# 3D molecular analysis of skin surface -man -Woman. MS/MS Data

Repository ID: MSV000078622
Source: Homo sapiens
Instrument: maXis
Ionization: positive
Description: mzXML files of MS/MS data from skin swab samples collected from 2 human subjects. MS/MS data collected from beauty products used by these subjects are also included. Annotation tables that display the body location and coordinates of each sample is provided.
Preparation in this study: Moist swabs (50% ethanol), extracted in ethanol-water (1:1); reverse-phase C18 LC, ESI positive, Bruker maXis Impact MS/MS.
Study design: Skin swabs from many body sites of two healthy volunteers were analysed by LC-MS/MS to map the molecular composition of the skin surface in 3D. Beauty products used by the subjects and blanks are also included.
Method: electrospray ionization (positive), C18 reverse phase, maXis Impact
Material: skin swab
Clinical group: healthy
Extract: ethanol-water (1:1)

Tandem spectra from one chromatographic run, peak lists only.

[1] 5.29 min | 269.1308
111.1200 71
135.0477 69
157.1178 75
197.0280 69
213.0708 73
225.1848 86
246.1085 64
259.0929 93
267.1550 100
267.2096 83

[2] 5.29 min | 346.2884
89.9063 16
181.1333 16
221.0997 17
227.1995 41
228.2055 15
243.0053 16
300.1554 15
305.1940 15
327.1969 19
346.2919 100

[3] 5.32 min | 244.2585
127.9231 68
135.0524 78
160.8192 70
164.1171 63
189.0915 70
205.0422 72
212.1914 75
226.2493 77
233.1296 100
242.2024 67

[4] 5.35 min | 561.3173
227.1291 29
231.1224 44
293.1759 29
373.2236 32
374.2274 31
415.2188 72
525.3044 53
543.3170 100
544.3235 48
559.3211 36

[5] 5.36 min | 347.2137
107.0891 68
205.9239 100
231.0557 68
267.7207 92
277.0858 100
278.1802 83
307.2625 85
307.8524 75
329.0104 93
345.1956 92

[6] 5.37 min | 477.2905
250.1561 38
294.1241 42
323.2165 37
333.2188 35
389.9648 37
445.2334 51
451.1471 62
467.1504 42
475.1532 37
475.2592 100

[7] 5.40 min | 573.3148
97.0658 62
124.9868 100
183.1103 58
279.1672 59
385.2550 62
454.4149 56
466.5357 57
529.2716 72
555.3491 76
557.2521 60

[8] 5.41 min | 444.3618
135.0432 72
219.1215 100
321.1589 71
331.1730 69
358.1982 69
385.6536 86
423.2452 69
427.2716 75
441.2654 80
444.3591 82

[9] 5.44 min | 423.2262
109.0984 53
141.0173 41
162.9236 53
165.0851 40
227.1515 40
241.0764 45
344.2299 42
382.2022 43
399.1409 45
421.2470 100

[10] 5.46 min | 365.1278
95.0468 63
161.1324 65
235.1672 86
237.0695 63
249.1152 71
306.1576 100
327.2114 71
341.7674 85
350.1113 66
355.6860 71

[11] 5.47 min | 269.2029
122.0316 55
141.1354 37
159.1150 40
199.0980 36
205.1277 43
252.0516 40
254.2874 65
258.1390 57
266.0396 39
267.1566 100

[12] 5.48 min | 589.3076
227.1289 63
241.1411 48
245.1429 34
401.2180 100
415.2303 36
535.3004 43
536.2883 33
553.2979 32
572.3160 39
587.3226 35

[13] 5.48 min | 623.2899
233.0446 77
359.1402 82
361.8535 76
365.1169 82
425.1961 79
435.2151 76
527.2446 79
573.2930 79
621.3585 100
621.4070 97

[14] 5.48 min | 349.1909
195.0661 57
210.0860 70
227.0643 72
235.0878 55
245.1540 55
261.1505 70
330.6695 72
331.1909 55
347.1838 100
347.2183 63

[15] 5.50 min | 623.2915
209.0720 16
223.0902 17
225.0775 17
236.1420 16
352.2077 18
359.1217 17
418.3784 21
603.4212 17
620.3848 17
623.3007 100

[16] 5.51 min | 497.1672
147.1112 82
156.1017 83
201.1678 100
205.1194 98
212.1192 78
217.1265 78
247.0714 90
283.1620 75
401.1396 97
495.2634 77

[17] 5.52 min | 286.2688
135.1183 8
149.1363 8
219.1157 10
238.0330 9
238.2522 19
250.2491 13
251.2373 8
264.0375 8
268.2621 100
269.2707 24

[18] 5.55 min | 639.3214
225.1222 67
227.1245 59
321.1945 65
388.8691 59
389.2578 68
535.3257 69
554.2724 63
568.5566 64
635.3580 79
637.3211 100

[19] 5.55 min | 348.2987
95.0837 60
119.0402 60
121.1012 71
263.1551 59
306.0915 76
329.1296 72
329.2366 100
331.1874 61
338.6580 67
340.2238 59

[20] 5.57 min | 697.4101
289.1752 85
355.2208 76
442.2231 72
484.7747 79
491.3192 91
509.3266 100
521.9022 99
601.2373 79
644.8853 73
694.1783 82

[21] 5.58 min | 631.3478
173.0921 40
207.0966 41
403.2549 43
443.2618 100
529.2073 43
571.0271 44
599.2965 45
615.3622 48
629.8163 46
631.3412 74

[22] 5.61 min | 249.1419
104.9842 78
119.9802 81
129.0874 73
134.8235 67
152.0672 56
178.0527 81
231.1738 56
232.1765 68
233.1328 67
237.0941 100

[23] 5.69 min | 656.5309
158.9695 39
227.1301 53
230.0554 45
263.9370 45
278.2901 41
344.3165 100
345.3284 36
417.8858 40
468.2437 37
529.0883 38

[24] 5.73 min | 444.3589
110.1091 16
184.0813 16
195.1081 15
275.0820 17
281.1195 21
315.3749 15
325.2597 24
325.2962 15
442.3575 15
444.3619 100

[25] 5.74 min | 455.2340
193.8840 69
239.1952 69
307.1234 72
321.2090 66
333.1599 70
359.1897 68
413.1596 79
413.2752 100
453.1528 77
453.2864 97

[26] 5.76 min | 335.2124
75.0385 63
86.0921 45
119.0816 63
145.1024 43
289.1517 56
297.1050 63
297.2903 45
315.3051 49
316.1601 64
333.2034 100

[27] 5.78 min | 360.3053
133.1142 14
135.0524 25
195.1191 19
219.1627 13
227.2235 15
240.1872 14
255.2351 37
276.1789 14
341.3261 14
360.3080 100

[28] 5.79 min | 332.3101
98.9415 45
105.0345 53
149.0607 100
195.1108 34
244.1456 26
246.0931 36
254.7385 32
257.1170 34
314.3003 76
314.3265 28

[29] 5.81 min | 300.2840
103.1064 8
104.0646 7
125.0937 8
211.1059 7
248.1614 7
252.0424 7
252.2691 25
257.2498 8
264.2667 7
282.2795 100

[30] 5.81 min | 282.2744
74.9179 64
105.0353 79
152.9842 67
170.9283 64
220.8959 100
221.1296 51
247.1654 53
252.2616 64
253.2668 58
267.0571 61
